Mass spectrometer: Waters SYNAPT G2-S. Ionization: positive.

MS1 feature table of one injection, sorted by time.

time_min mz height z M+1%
7.71 253.118 5.2e2 - -
7.73 424.179 8.0e2 - -
7.73 275.123 7.0e2 - -
7.73 241.032 6.7e2 - -
7.73 164.036 6.0e2 - -
7.73 246.061 5.5e2 - -
7.73 301.102 5.2e2 - -
7.75 174.040 1.6e3 - -
7.75 380.154 1.6e3 - -
7.75 297.106 1.5e3 - -
7.75 384.186 1.1e3 - -
7.75 286.052 9.5e2 - -
7.75 187.108 6.2e2 - -
7.75 153.999 6.2e2 - -
7.76 362.216 2.1e3 - -
7.76 316.052 1.1e3 - -
7.76 798.462 9.6e2 2 74
7.76 227.091 9.5e2 - -
7.76 423.195 7.2e2 - -
7.76 257.113 7.1e2 - -
7.76 459.475 6.4e2 - -
7.76 314.170 6.1e2 - -
7.76 284.049 5.8e2 - -
7.78 357.072 2.5e3 - -
7.78 269.149 1.6e3 - -
7.78 246.109 9.6e2 - -
7.78 165.054 9.5e2 - -
7.78 515.537 6.9e2 - -
7.78 233.114 6.7e2 - -
7.78 272.112 6.6e2 - -
7.78 339.092 6.0e2 - -
7.78 152.070 5.7e2 - -
7.78 329.138 5.1e2 - -
7.80 224.103 1.1e3 - -
7.80 212.092 1.1e3 - -
7.80 327.096 1.1e3 - -
7.80 136.076 8.8e2 - -
7.80 244.129 6.9e2 - -
7.80 224.093 6.5e2 - -
7.83 335.189 2.0e3 - -
7.83 322.149 7.8e2 - -
7.83 152.107 6.2e2 - -
7.83 501.120 5.4e2 - -
7.84 162.113 2.6e3 - -
7.84 833.239 1.5e3 - -
7.84 760.218 1.5e3 - -
7.84 211.058 1.0e3 - -
7.84 216.099 7.7e2 - -
7.84 341.133 7.5e2 - -
7.84 358.074 7.3e2 - -
7.84 409.073 5.8e2 - -
7.84 350.171 5.3e2 - -
7.84 233.150 5.2e2 - -
7.86 306.153 1.0e3 - -
7.86 243.133 1.0e3 - -
7.86 132.076 9.2e2 - -
7.86 303.165 9.1e2 - -
7.86 246.156 6.7e2 - -
7.86 525.113 6.7e2 - -
7.86 177.123 6.6e2 - -
7.86 358.070 6.3e2 - -
7.86 155.045 5.7e2 - -
7.86 325.139 5.6e2 - -
7.88 162.022 2.7e3 - -
7.88 237.036 1.7e3 - -
7.88 258.145 1.1e3 - -
7.88 315.154 9.9e2 - -
7.88 132.044 6.5e2 - -
7.88 268.092 6.5e2 - -
7.88 305.024 6.4e2 - -
7.88 241.082 6.3e2 - -
7.88 204.098 5.1e2 - -
7.90 424.181 1.2e3 - -
7.90 295.113 8.3e2 - -
7.90 233.113 8.0e2 - -
7.90 611.183 6.7e2 - -
7.90 222.097 6.4e2 - -
7.90 612.184 6.1e2 - -
7.90 232.081 5.7e2 - -
7.90 320.132 5.1e2 - -
7.91 356.181 2.5e3 1 20
7.91 204.123 1.9e3 - -
7.91 297.108 1.7e3 - -
7.91 257.085 1.4e3 - -
7.91 796.408 8.6e2 - -
7.91 451.254 8.5e2 - -
7.91 251.102 8.2e2 - -
7.91 262.049 7.5e2 - -
7.91 250.092 6.2e2 - -
7.91 346.161 5.6e2 - -
7.91 299.088 5.3e2 - -
7.91 171.065 5.1e2 - -
7.93 304.139 2.8e3 - -
7.93 170.081 2.0e3 - -
7.93 238.070 1.6e3 - -
7.93 317.095 1.5e3 - -
7.93 366.063 1.4e3 - -
7.93 242.015 1.3e3 - -
7.93 272.132 1.1e3 - -
7.93 198.076 1.0e3 - -
